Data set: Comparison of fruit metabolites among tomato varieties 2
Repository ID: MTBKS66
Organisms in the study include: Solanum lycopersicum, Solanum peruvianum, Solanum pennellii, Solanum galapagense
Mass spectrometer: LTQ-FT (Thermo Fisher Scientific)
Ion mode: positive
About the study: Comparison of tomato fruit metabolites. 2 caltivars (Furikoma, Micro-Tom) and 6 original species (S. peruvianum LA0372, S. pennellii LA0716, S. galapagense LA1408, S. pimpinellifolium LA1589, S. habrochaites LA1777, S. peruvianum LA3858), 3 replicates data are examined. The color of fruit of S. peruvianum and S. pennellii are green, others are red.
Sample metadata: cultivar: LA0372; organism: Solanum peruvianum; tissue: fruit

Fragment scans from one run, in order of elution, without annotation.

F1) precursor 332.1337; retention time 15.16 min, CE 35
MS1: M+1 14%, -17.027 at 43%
107.141 (I=4)
145.139 (I=5)
152.997 (I=8)
163.018 (I=5)
170.021 (I=17)
173.155 (I=5)
180.064 (I=65)
193.129 (I=6)
200.972 (I=5)
219.011 (I=100)
231.084 (I=3)
242.987 (I=5)
261.180 (I=42)
279.021 (I=62)
296.951 (I=4)
314.179 (I=6)
314.967 (I=11)

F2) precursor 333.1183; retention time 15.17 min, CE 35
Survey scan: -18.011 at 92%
145.041 (I=5)
154.010 (I=8)
163.131 (I=5)
170.150 (I=14)
171.128 (I=8)
179.978 (I=46)
180.960 (I=26)
213.020 (I=8)
219.147 (I=32)
220.079 (I=100)
233.967 (I=5)
244.029 (I=5)
257.136 (I=7)
262.320 (I=38)
279.313 (I=11)
280.071 (I=69)
287.273 (I=26)
297.879 (I=4)
304.879 (I=4)
315.127 (I=16)
316.029 (I=19)
324.806 (I=6)

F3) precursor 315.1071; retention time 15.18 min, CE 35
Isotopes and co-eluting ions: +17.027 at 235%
167.195 (I=6)
175.120 (I=6)
180.200 (I=7)
219.119 (I=37)
225.085 (I=8)
232.740 (I=6)
239.137 (I=6)
249.146 (I=13)
251.076 (I=11)
255.239 (I=10)
259.168 (I=9)
261.138 (I=17)
263.119 (I=10)
269.169 (I=100)
273.272 (I=12)
274.059 (I=7)
278.930 (I=60)
286.280 (I=9)
287.145 (I=22)
297.159 (I=85)
306.034 (I=11)
309.791 (I=9)

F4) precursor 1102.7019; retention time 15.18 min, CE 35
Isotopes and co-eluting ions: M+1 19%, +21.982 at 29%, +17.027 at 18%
339.216 (I=7)
485.273 (I=11)
486.189 (I=20)
487.120 (I=6)
505.353 (I=3)
598.348 (I=3)
607.880 (I=10)
608.504 (I=4)
633.259 (I=4)
647.323 (I=18)
648.297 (I=36)
665.229 (I=54)
666.258 (I=100)
860.352 (I=3)
892.510 (I=7)
893.246 (I=7)
971.254 (I=10)
989.496 (I=5)
1044.434 (I=22)
1084.525 (I=39)

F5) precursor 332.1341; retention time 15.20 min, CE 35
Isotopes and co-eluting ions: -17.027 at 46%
107.133 (I=3)
145.090 (I=7)
153.023 (I=10)
163.103 (I=7)
170.074 (I=16)
173.166 (I=5)
180.049 (I=68)
193.098 (I=4)
200.951 (I=4)
215.208 (I=3)
218.994 (I=100)
231.125 (I=3)
243.011 (I=3)
261.084 (I=49)
279.077 (I=69)
297.090 (I=3)
314.274 (I=6)
314.984 (I=12)

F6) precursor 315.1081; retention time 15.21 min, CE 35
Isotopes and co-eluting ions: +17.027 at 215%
129.018 (I=19)
168.967 (I=8)
184.917 (I=11)
207.098 (I=8)
209.156 (I=8)
218.971 (I=51)
221.864 (I=14)
223.282 (I=11)
240.925 (I=16)
243.152 (I=9)
249.185 (I=26)
252.206 (I=8)
255.082 (I=19)
260.952 (I=7)
269.264 (I=49)
273.263 (I=18)
278.900 (I=79)
283.142 (I=13)
283.757 (I=8)
287.036 (I=44)
297.178 (I=100)
306.012 (I=28)

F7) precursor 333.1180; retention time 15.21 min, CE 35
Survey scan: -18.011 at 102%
107.984 (I=5)
154.120 (I=5)
163.213 (I=12)
170.153 (I=9)
171.085 (I=16)
180.147 (I=46)
181.120 (I=27)
212.848 (I=4)
216.212 (I=7)
219.034 (I=31)
220.114 (I=100)
232.149 (I=4)
244.045 (I=7)
261.122 (I=4)
262.050 (I=58)
266.156 (I=5)
274.929 (I=6)
278.928 (I=9)
280.062 (I=91)
287.169 (I=21)
315.023 (I=14)
315.993 (I=22)

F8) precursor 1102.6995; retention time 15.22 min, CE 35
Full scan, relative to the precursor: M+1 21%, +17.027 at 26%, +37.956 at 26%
339.159 (I=5)
391.218 (I=5)
485.370 (I=15)
486.327 (I=15)
487.209 (I=6)
504.178 (I=4)
598.313 (I=5)
607.239 (I=8)
608.343 (I=9)
647.302 (I=18)
648.373 (I=26)
665.213 (I=67)
666.269 (I=100)
746.349 (I=5)
834.624 (I=5)
875.339 (I=4)
892.327 (I=8)
893.380 (I=6)
971.514 (I=5)
989.547 (I=6)
1044.289 (I=24)
1084.548 (I=49)

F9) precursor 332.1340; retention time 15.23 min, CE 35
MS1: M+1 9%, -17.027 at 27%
127.138 (I=3)
145.058 (I=10)
153.081 (I=9)
163.099 (I=7)
170.146 (I=17)
173.095 (I=3)
180.075 (I=72)
193.194 (I=5)
200.872 (I=4)
219.031 (I=100)
231.119 (I=4)
243.080 (I=5)
261.095 (I=50)
279.049 (I=67)
297.236 (I=3)
314.144 (I=4)
314.945 (I=16)

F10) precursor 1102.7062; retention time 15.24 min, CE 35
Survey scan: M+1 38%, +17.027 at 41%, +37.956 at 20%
339.320 (I=12)
340.307 (I=4)
372.192 (I=4)
485.339 (I=19)
486.345 (I=18)
487.319 (I=6)
504.251 (I=9)
505.337 (I=4)
607.385 (I=13)
608.390 (I=11)
633.311 (I=7)
647.368 (I=22)
648.404 (I=23)
665.246 (I=66)
666.293 (I=100)
835.362 (I=6)
892.515 (I=12)
893.306 (I=7)
971.556 (I=7)
989.434 (I=6)
1044.521 (I=29)
1084.514 (I=49)

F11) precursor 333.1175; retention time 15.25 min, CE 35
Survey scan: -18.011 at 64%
145.949 (I=12)
154.157 (I=9)
170.172 (I=21)
171.069 (I=10)
180.135 (I=62)
181.087 (I=40)
213.049 (I=8)
219.022 (I=23)
219.969 (I=95)
244.132 (I=8)
261.036 (I=8)
262.008 (I=64)
270.167 (I=9)
280.138 (I=100)
287.145 (I=64)
304.675 (I=14)
315.274 (I=42)
316.132 (I=10)
318.279 (I=8)
320.758 (I=9)
323.849 (I=35)
324.750 (I=8)

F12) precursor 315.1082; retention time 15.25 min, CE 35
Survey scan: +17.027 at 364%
138.980 (I=7)
177.137 (I=10)
185.133 (I=12)
207.187 (I=7)
211.994 (I=8)
213.216 (I=12)
218.989 (I=24)
241.292 (I=7)
243.300 (I=26)
249.173 (I=13)
250.256 (I=13)
258.247 (I=14)
260.896 (I=7)
269.289 (I=40)
273.245 (I=62)
278.900 (I=41)
284.809 (I=11)
287.218 (I=18)
288.188 (I=9)
297.147 (I=100)
298.196 (I=17)
306.230 (I=31)

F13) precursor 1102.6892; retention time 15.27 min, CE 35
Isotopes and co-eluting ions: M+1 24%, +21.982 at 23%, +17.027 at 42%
339.304 (I=7)
372.300 (I=5)
485.418 (I=17)
486.277 (I=7)
487.171 (I=5)
505.160 (I=4)
607.348 (I=9)
608.408 (I=12)
632.426 (I=4)
638.236 (I=3)
647.275 (I=16)
648.362 (I=30)
665.247 (I=65)
666.310 (I=100)
834.355 (I=4)
892.428 (I=9)
893.152 (I=6)
971.464 (I=7)
989.488 (I=4)
1044.261 (I=18)
1074.416 (I=5)
1084.460 (I=42)

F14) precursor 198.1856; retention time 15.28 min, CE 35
58.041 (I=5)
81.111 (I=95)
85.102 (I=14)
86.056 (I=27)
95.105 (I=100)
98.891 (I=7)
102.106 (I=4)
105.136 (I=7)
107.142 (I=98)
109.131 (I=35)
110.050 (I=11)
111.070 (I=72)
114.109 (I=59)
135.128 (I=34)
148.177 (I=4)
151.111 (I=3)
154.109 (I=5)
156.151 (I=28)
166.169 (I=7)
177.072 (I=5)
180.204 (I=83)
186.000 (I=4)

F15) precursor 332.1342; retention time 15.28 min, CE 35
144.916 (I=5)
153.201 (I=10)
156.119 (I=16)
170.136 (I=34)
177.103 (I=10)
180.122 (I=78)
183.140 (I=7)
193.034 (I=5)
200.983 (I=7)
203.088 (I=7)
219.004 (I=100)
227.066 (I=6)
242.047 (I=4)
243.120 (I=13)
260.965 (I=59)
279.130 (I=61)
286.222 (I=3)
291.085 (I=4)
304.228 (I=4)
305.282 (I=5)
314.083 (I=43)
314.973 (I=15)

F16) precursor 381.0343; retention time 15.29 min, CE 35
312.003 (I=31)
312.976 (I=100)

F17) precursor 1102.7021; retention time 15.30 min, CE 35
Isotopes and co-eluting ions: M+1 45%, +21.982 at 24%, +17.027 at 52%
339.241 (I=8)
485.181 (I=12)
486.205 (I=26)
487.310 (I=12)
607.268 (I=13)
608.381 (I=9)
619.494 (I=5)
647.152 (I=19)
648.266 (I=26)
665.332 (I=86)
666.238 (I=100)
746.374 (I=6)
860.287 (I=7)
876.222 (I=6)
892.452 (I=8)
893.368 (I=9)
971.558 (I=8)
989.554 (I=9)
1044.371 (I=28)
1074.377 (I=7)
1084.040 (I=5)
1084.649 (I=34)

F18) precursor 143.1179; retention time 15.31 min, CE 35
71.099 (I=4)
102.006 (I=67)
120.048 (I=3)
125.140 (I=100)
134.071 (I=8)

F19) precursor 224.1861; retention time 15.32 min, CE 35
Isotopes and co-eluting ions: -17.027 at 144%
138.130 (I=3)
153.148 (I=6)
154.168 (I=7)
162.185 (I=5)
167.851 (I=6)
178.205 (I=11)
179.125 (I=3)
183.000 (I=47)
193.239 (I=4)
197.072 (I=4)
201.078 (I=17)
206.143 (I=25)
207.151 (I=100)
208.022 (I=4)

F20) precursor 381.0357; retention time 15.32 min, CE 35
312.009 (I=30)
313.013 (I=100)

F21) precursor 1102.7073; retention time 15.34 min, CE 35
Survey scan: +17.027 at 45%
339.109 (I=4)
340.264 (I=5)
485.185 (I=9)
486.232 (I=18)
487.320 (I=5)
504.267 (I=7)
505.198 (I=4)
607.415 (I=6)
608.387 (I=12)
647.318 (I=16)
648.309 (I=23)
665.173 (I=69)
666.240 (I=100)
746.145 (I=5)
835.251 (I=5)
892.161 (I=5)
893.510 (I=7)
971.570 (I=6)
989.593 (I=6)
1044.507 (I=25)
1074.598 (I=4)
1084.555 (I=38)

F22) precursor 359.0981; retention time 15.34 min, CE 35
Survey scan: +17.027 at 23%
137.027 (I=17)
178.817 (I=7)
197.096 (I=100)
341.177 (I=6)

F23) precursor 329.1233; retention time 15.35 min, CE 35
167.093 (I=100)
175.015 (I=11)
177.045 (I=5)
251.021 (I=42)
252.936 (I=75)
283.322 (I=10)
284.191 (I=5)
285.067 (I=8)
286.039 (I=8)
287.934 (I=4)
293.202 (I=4)
311.178 (I=20)
312.162 (I=8)
320.187 (I=19)

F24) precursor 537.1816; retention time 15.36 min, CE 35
207.104 (I=8)
231.171 (I=64)
357.431 (I=28)
363.234 (I=15)
375.199 (I=14)
391.151 (I=25)
399.230 (I=13)
414.932 (I=13)
429.049 (I=9)
439.151 (I=10)
443.945 (I=19)
456.315 (I=12)
470.139 (I=8)
480.207 (I=18)
489.780 (I=11)
492.994 (I=23)
501.137 (I=9)
506.265 (I=11)
509.472 (I=10)
519.016 (I=100)
527.673 (I=27)
528.661 (I=9)

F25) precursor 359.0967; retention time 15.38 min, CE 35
137.115 (I=15)
197.044 (I=100)
340.902 (I=7)

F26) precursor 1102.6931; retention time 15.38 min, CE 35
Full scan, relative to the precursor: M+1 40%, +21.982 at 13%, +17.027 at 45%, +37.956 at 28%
340.322 (I=6)
357.285 (I=4)
485.286 (I=14)
486.248 (I=19)
504.259 (I=5)
505.298 (I=3)
599.477 (I=4)
607.284 (I=5)
608.265 (I=6)
633.271 (I=5)
647.409 (I=15)
648.406 (I=24)
665.352 (I=72)
666.330 (I=100)
746.187 (I=4)
876.350 (I=4)
892.375 (I=7)
893.312 (I=4)
971.438 (I=4)
1044.343 (I=20)
1074.333 (I=4)
1084.520 (I=45)

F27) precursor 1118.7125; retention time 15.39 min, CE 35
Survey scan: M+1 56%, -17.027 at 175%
795.517 (I=100)
851.618 (I=81)

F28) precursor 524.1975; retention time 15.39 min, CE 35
165.050 (I=7)
263.109 (I=9)
309.198 (I=21)
327.068 (I=100)
344.098 (I=24)
344.991 (I=22)
362.068 (I=26)
376.821 (I=12)
396.941 (I=7)
410.023 (I=9)
431.449 (I=7)
434.194 (I=14)
440.801 (I=10)
468.360 (I=9)
470.427 (I=7)
471.109 (I=13)
481.797 (I=12)
488.342 (I=57)
489.057 (I=10)
498.379 (I=13)
506.164 (I=38)
514.973 (I=30)

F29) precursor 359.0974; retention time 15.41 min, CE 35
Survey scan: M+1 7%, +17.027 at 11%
136.988 (I=18)
178.896 (I=5)
196.974 (I=100)
341.235 (I=5)
349.800 (I=4)

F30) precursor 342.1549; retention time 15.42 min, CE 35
179.120 (I=5)
180.190 (I=38)
220.049 (I=4)
220.992 (I=3)
244.211 (I=5)
252.317 (I=3)
264.931 (I=4)
274.112 (I=100)
278.050 (I=8)
279.170 (I=5)
280.116 (I=20)
285.224 (I=3)
296.156 (I=11)
297.184 (I=6)
298.939 (I=5)
300.269 (I=5)
306.252 (I=7)
310.006 (I=3)
324.158 (I=26)
325.213 (I=10)
331.099 (I=6)
333.195 (I=4)

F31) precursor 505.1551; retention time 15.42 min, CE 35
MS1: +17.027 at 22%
243.037 (I=14)
249.116 (I=17)
316.370 (I=12)
325.166 (I=9)
339.063 (I=12)
343.018 (I=39)
355.791 (I=22)
358.370 (I=15)
365.405 (I=13)
385.137 (I=22)
405.445 (I=17)
408.190 (I=16)
415.210 (I=9)
417.479 (I=11)
447.241 (I=14)
448.294 (I=23)
451.431 (I=11)
459.547 (I=14)
461.233 (I=17)
487.347 (I=100)
488.268 (I=11)
495.882 (I=16)

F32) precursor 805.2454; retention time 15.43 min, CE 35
263.898 (I=33)
313.118 (I=41)
332.074 (I=24)
333.325 (I=58)
351.182 (I=23)
461.201 (I=39)
562.698 (I=39)
564.808 (I=47)
585.160 (I=36)
606.372 (I=50)
643.021 (I=69)
658.227 (I=26)
665.509 (I=100)
666.263 (I=92)
669.266 (I=26)
672.111 (I=24)
674.336 (I=28)
760.814 (I=32)
772.900 (I=37)
786.774 (I=30)
787.482 (I=36)
796.035 (I=59)

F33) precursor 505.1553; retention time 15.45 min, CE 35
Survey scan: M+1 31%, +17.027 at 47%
213.263 (I=16)
324.263 (I=30)
341.325 (I=19)
343.308 (I=30)
351.172 (I=27)
354.400 (I=29)
363.363 (I=15)
386.180 (I=22)
388.292 (I=19)
401.277 (I=26)
404.499 (I=17)
406.318 (I=23)
416.108 (I=20)
424.113 (I=26)
440.984 (I=20)
445.197 (I=37)
452.312 (I=25)
474.379 (I=20)
486.887 (I=100)
487.550 (I=55)
488.290 (I=21)
494.706 (I=32)

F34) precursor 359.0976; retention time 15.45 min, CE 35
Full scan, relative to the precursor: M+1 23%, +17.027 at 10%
137.166 (I=14)
179.137 (I=4)
197.067 (I=100)
227.109 (I=8)
281.241 (I=4)
282.233 (I=6)
299.247 (I=11)
300.243 (I=12)
324.201 (I=10)
341.250 (I=14)
342.219 (I=10)
349.964 (I=9)
350.762 (I=5)

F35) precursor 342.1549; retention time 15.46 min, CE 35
180.064 (I=67)
265.071 (I=4)
274.014 (I=100)
278.006 (I=7)
279.173 (I=6)
280.152 (I=8)
296.166 (I=4)
299.970 (I=3)
314.662 (I=4)
324.210 (I=22)
326.910 (I=4)
333.249 (I=9)

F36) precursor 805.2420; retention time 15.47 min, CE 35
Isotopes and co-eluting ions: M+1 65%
312.065 (I=27)
359.997 (I=17)
496.587 (I=31)
511.232 (I=32)
566.518 (I=19)
593.232 (I=16)
602.995 (I=24)
641.974 (I=19)
642.729 (I=37)
645.662 (I=17)
658.756 (I=21)
660.048 (I=69)
665.308 (I=39)
669.014 (I=68)
673.274 (I=41)
684.349 (I=32)
716.010 (I=41)
730.735 (I=87)
781.680 (I=30)
782.462 (I=17)
786.735 (I=100)
787.384 (I=39)

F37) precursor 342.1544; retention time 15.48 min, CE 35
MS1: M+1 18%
121.088 (I=4)
180.203 (I=75)
209.897 (I=4)
217.085 (I=3)
237.952 (I=5)
251.882 (I=11)
253.134 (I=5)
274.054 (I=100)
279.227 (I=4)
280.230 (I=10)
296.037 (I=6)
297.214 (I=6)
314.212 (I=4)
324.147 (I=24)
325.186 (I=7)
333.184 (I=4)

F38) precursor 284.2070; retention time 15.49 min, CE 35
239.120 (I=100)

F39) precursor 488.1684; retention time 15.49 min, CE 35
179.061 (I=7)
181.130 (I=6)
308.080 (I=100)

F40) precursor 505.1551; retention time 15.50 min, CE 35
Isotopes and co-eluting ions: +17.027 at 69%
190.103 (I=11)
273.144 (I=18)
297.267 (I=25)
298.208 (I=10)
309.090 (I=14)
340.154 (I=9)
346.246 (I=29)
363.150 (I=12)
373.099 (I=18)
377.380 (I=12)
396.865 (I=12)
406.079 (I=25)
408.900 (I=18)
423.809 (I=20)
457.529 (I=9)
473.313 (I=22)
481.344 (I=23)
483.411 (I=19)
487.206 (I=100)
492.944 (I=38)
495.797 (I=19)
496.407 (I=26)

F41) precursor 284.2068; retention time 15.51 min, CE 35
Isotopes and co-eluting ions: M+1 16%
239.122 (I=100)

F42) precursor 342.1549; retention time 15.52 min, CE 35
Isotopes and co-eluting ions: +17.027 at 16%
180.095 (I=46)
185.204 (I=3)
221.125 (I=5)
222.118 (I=3)
253.062 (I=14)
261.203 (I=5)
274.079 (I=100)
275.848 (I=5)
279.033 (I=5)
297.197 (I=4)
298.297 (I=4)
306.051 (I=6)
309.946 (I=4)
324.184 (I=24)
325.093 (I=15)
333.119 (I=9)

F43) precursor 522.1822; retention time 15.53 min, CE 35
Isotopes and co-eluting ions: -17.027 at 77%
163.019 (I=83)
181.049 (I=100)
325.031 (I=38)
342.666 (I=49)
360.176 (I=11)
486.845 (I=3)
503.128 (I=3)
504.255 (I=8)

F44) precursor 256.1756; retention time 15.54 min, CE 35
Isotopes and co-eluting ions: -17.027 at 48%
152.066 (I=3)
182.192 (I=3)
210.074 (I=11)
215.190 (I=6)
228.116 (I=4)
239.107 (I=100)
247.229 (I=5)

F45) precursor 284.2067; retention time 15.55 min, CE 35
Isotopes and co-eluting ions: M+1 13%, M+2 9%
239.117 (I=100)

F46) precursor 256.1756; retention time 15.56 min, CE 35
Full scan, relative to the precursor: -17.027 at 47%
101.885 (I=3)
125.132 (I=4)
152.062 (I=14)
164.180 (I=5)
170.079 (I=4)
208.167 (I=3)
210.015 (I=22)
215.204 (I=7)
228.280 (I=7)
232.994 (I=6)
238.021 (I=19)
239.144 (I=100)
247.301 (I=10)
248.296 (I=14)

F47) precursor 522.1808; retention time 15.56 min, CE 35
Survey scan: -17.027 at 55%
163.158 (I=100)
181.033 (I=92)
183.073 (I=3)
324.302 (I=11)
325.071 (I=45)
341.920 (I=3)
342.755 (I=55)
360.141 (I=13)
486.718 (I=5)
503.613 (I=8)
504.467 (I=12)

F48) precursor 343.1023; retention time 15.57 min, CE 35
163.089 (I=22)
178.076 (I=8)
181.151 (I=14)
252.271 (I=21)
253.209 (I=17)
254.108 (I=12)
263.157 (I=7)
268.229 (I=12)
273.862 (I=26)
275.075 (I=50)
278.067 (I=7)
287.137 (I=10)
296.930 (I=16)
302.226 (I=7)
311.019 (I=13)
314.386 (I=11)
319.706 (I=11)
320.936 (I=15)
325.092 (I=100)
330.982 (I=27)
333.900 (I=65)
334.803 (I=10)

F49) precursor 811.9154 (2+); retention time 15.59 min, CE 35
666.125 (I=6)
666.933 (I=8)
680.098 (I=20)
680.981 (I=42)
722.837 (I=8)
723.532 (I=10)
728.630 (I=5)
736.673 (I=26)
737.461 (I=100)
788.782 (I=16)
789.460 (I=6)
794.094 (I=9)
802.701 (I=4)
1065.359 (I=3)
1066.490 (I=4)
1067.522 (I=5)
1164.540 (I=4)
1165.553 (I=12)
1166.465 (I=11)
1167.532 (I=3)
1222.480 (I=5)
1223.524 (I=7)

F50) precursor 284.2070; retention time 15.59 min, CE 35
172.000 (I=4)
239.105 (I=100)

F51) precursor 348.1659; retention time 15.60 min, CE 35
151.151 (I=100)
217.168 (I=5)
258.128 (I=4)
330.160 (I=8)

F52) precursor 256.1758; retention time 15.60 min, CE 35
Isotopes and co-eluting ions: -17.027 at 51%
87.883 (I=18)
95.970 (I=8)
116.106 (I=15)
124.072 (I=17)
130.153 (I=20)
168.215 (I=11)
171.929 (I=10)
183.097 (I=11)
195.122 (I=8)
207.228 (I=7)
210.087 (I=76)
212.187 (I=20)
214.243 (I=14)
215.137 (I=25)
220.029 (I=9)
228.153 (I=8)
229.132 (I=7)
238.029 (I=57)
239.251 (I=61)
246.954 (I=100)
248.250 (I=53)
249.969 (I=18)

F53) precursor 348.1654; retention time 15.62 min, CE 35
151.122 (I=100)
330.092 (I=6)

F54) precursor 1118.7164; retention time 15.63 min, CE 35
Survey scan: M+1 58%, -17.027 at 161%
473.369 (I=28)
649.250 (I=100)
940.401 (I=47)
986.371 (I=82)
1100.284 (I=89)

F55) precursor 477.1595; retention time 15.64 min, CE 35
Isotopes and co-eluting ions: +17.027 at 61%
183.218 (I=30)
252.714 (I=10)
297.262 (I=9)
314.973 (I=30)
325.061 (I=14)
329.843 (I=28)
346.171 (I=12)
349.940 (I=15)
362.083 (I=9)
378.095 (I=10)
390.823 (I=15)
415.438 (I=12)
423.031 (I=42)
432.809 (I=13)
437.318 (I=8)
441.063 (I=10)
442.122 (I=16)
456.158 (I=10)
459.180 (I=100)
460.278 (I=24)
462.107 (I=13)
468.780 (I=11)

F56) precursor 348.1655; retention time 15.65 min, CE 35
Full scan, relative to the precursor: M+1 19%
151.089 (I=100)

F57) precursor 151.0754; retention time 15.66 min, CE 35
91.044 (I=31)
95.183 (I=17)
119.165 (I=100)
136.203 (I=3)

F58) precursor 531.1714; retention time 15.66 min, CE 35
165.182 (I=3)
177.103 (I=100)
222.146 (I=24)
245.197 (I=4)
264.136 (I=11)
293.279 (I=54)
321.105 (I=11)
338.239 (I=4)
339.059 (I=25)
350.974 (I=4)
360.413 (I=7)
368.935 (I=13)
399.045 (I=3)
486.268 (I=5)
512.726 (I=6)
513.452 (I=5)
519.438 (I=4)

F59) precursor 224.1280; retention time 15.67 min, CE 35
160.205 (I=9)
178.145 (I=100)
206.114 (I=32)

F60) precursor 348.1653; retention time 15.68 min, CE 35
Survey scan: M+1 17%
151.086 (I=100)
